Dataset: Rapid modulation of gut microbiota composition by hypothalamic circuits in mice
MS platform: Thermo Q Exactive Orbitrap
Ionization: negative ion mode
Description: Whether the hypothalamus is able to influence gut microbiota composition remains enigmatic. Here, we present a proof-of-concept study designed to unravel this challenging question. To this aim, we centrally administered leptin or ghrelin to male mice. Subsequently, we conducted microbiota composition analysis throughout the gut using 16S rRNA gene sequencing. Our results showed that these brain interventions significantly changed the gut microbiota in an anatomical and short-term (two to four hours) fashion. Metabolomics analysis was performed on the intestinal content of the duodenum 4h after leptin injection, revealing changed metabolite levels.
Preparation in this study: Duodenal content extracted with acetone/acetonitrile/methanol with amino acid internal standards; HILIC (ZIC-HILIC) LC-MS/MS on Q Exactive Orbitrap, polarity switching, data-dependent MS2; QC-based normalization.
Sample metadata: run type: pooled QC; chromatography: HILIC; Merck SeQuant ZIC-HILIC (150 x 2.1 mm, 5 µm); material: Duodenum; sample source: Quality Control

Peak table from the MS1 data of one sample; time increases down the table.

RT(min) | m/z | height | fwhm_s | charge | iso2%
11.25 | 159.031 | 4.4e4 | 16 | - | -
11.25 | 199.073 | 4.3e4 | 35 | - | -
11.25 | 118.006 | 3.7e4 | 22 | - | -
11.30 | 283.113 | 5.0e5 | 13 | - | -
11.30 | 166.040 | 4.7e5 | 13 | - | -
11.30 | 346.162 | 3.0e5 | 9 | - | -
11.30 | 273.020 | 1.9e5 | 32 | - | -
11.30 | 453.305 | 6.8e4 | 102 | - | -
11.30 | 91.022 | 6.1e4 | 48 | - | -
11.30 | 156.068 | 5.6e4 | 29 | - | -
11.30 | 467.302 | 5.1e4 | 13 | - | -
11.36 | 156.992 | 8.4e5 | 10 | - | -
11.36 | 245.984 | 4.3e5 | 13 | - | -
11.36 | 173.094 | 4.0e5 | 16 | - | -
11.36 | 230.115 | 2.1e5 | 16 | - | -
11.36 | 71.014 | 1.9e5 | 16 | - | -
11.36 | 434.170 | 6.6e4 | 19 | - | -
11.36 | 90.986 | 6.4e4 | 54 | - | -
11.36 | 176.040 | 4.6e4 | 25 | - | -
11.41 | 187.110 | 7.5e5 | 13 | 1 | -
11.41 | 361.173 | 2.8e5 | 10 | - | -
11.41 | 388.184 | 2.8e5 | 16 | - | -
11.41 | 308.099 | 1.7e5 | 13 | - | -
11.41 | 163.041 | 1.6e5 | 25 | - | -
11.41 | 144.068 | 1.6e5 | 32 | - | -
11.41 | 134.867 | 1.3e5 | 22 | - | -
11.41 | 182.997 | 1.0e5 | 83 | - | -
11.41 | 90.990 | 8.8e4 | 51 | - | -
11.41 | 255.010 | 5.9e4 | 25 | - | -
11.41 | 200.094 | 4.3e4 | 25 | - | -
11.46 | 178.974 | 5.3e5 | 16 | - | -
11.46 | 68.996 | 3.3e5 | 67 | - | -
11.46 | 91.011 | 1.8e5 | 10 | - | -
11.46 | 124.042 | 1.5e5 | 45 | - | -
11.46 | 144.047 | 7.6e4 | 96 | - | -
11.51 | 246.960 | 2.6e5 | 13 | - | -
11.51 | 92.011 | 8.6e4 | 51 | - | -
11.51 | 91.991 | 6.2e4 | 29 | - | -
11.57 | 102.958 | 7.5e5 | 22 | - | -
11.57 | 792.862 | 6.3e5 | 16 | - | -
11.57 | 157.013 | 5.1e5 | 29 | - | -
11.57 | 186.039 | 3.9e5 | 13 | - | -
11.57 | 690.881 | 3.9e5 | 16 | - | -
11.57 | 127.003 | 3.4e5 | 22 | - | -
11.57 | 622.893 | 2.9e5 | 16 | - | -
11.57 | 104.955 | 2.6e5 | 19 | - | -
11.57 | 466.939 | 2.0e5 | 16 | - | -
11.57 | 62.241 | 1.7e5 | 16 | - | -
11.57 | 534.925 | 1.4e5 | 13 | - | -
11.57 | 826.854 | 1.3e5 | 19 | - | -
11.57 | 691.384 | 1.1e5 | 13 | - | -
11.57 | 79.239 | 1.0e5 | 16 | - | -
11.57 | 225.000 | 8.8e4 | 22 | - | -
11.57 | 240.929 | 7.6e4 | 22 | - | -
11.57 | 314.947 | 6.4e4 | 22 | - | -
11.57 | 68.994 | 6.4e4 | 29 | - | -
11.62 | 112.955 | 3.6e5 | 22 | - | -
11.62 | 112.980 | 3.1e5 | 19 | - | -
11.62 | 482.030 | 3.0e5 | 13 | - | -
11.62 | 398.951 | 1.4e5 | 16 | - | -
11.62 | 264.934 | 5.9e4 | 38 | - | -
11.62 | 172.942 | 5.9e4 | 29 | - | -
11.68 | 346.056 | 9.3e5 | 16 | 1 | -
11.68 | 414.043 | 5.4e5 | 13 | - | -
11.68 | 113.019 | 3.9e5 | 19 | - | -
11.68 | 112.979 | 2.1e5 | 19 | - | -
11.68 | 550.016 | 1.3e5 | 13 | - | -
11.68 | 180.986 | 1.1e5 | 16 | - | -
11.73 | 455.101 | 6.0e5 | 13 | - | -
11.73 | 523.088 | 2.7e5 | 13 | - | -
11.73 | 332.922 | 5.5e4 | 22 | - | -
11.78 | 267.072 | 5.1e4 | 16 | - | -
11.83 | 90.981 | 3.8e5 | 35 | - | -
11.83 | 391.016 | 3.7e5 | 13 | - | -
11.83 | 127.053 | 3.3e5 | 10 | - | -
11.83 | 91.028 | 3.1e5 | 29 | - | -
11.83 | 412.998 | 2.8e5 | 13 | - | -
11.83 | 146.060 | 1.3e5 | 10 | - | -
11.89 | 261.023 | 7.9e4 | 32 | - | -
11.89 | 308.099 | 6.5e4 | 74 | - | -
11.94 | 129.977 | 6.3e5 | 16 | - | -
11.94 | 257.076 | 1.1e5 | 25 | - | -
11.94 | 120.014 | 9.3e4 | 74 | - | -
11.99 | 189.014 | 9.7e5 | 10 | - | -
11.99 | 74.025 | 7.3e5 | 22 | - | -
11.99 | 164.040 | 4.2e5 | 13 | - | -
11.99 | 267.021 | 2.8e5 | 10 | - | -
11.99 | 226.040 | 2.5e5 | 13 | - | -
11.99 | 176.031 | 2.0e5 | 10 | - | -
11.99 | 372.189 | 1.9e5 | 19 | - | -
11.99 | 358.173 | 1.1e5 | 19 | - | -
11.99 | 304.078 | 1.0e5 | 19 | - | -
11.99 | 126.021 | 7.4e4 | 42 | - | -
11.99 | 269.088 | 7.2e4 | 16 | - | -
11.99 | 170.054 | 7.0e4 | 10 | - | -
12.05 | 113.037 | 9.7e5 | 13 | - | -
12.05 | 234.056 | 6.3e5 | 10 | - | -
12.05 | 217.083 | 6.2e5 | 10 | - | -
12.05 | 193.036 | 5.0e5 | 22 | - | -
12.05 | 201.089 | 4.9e5 | 10 | - | -
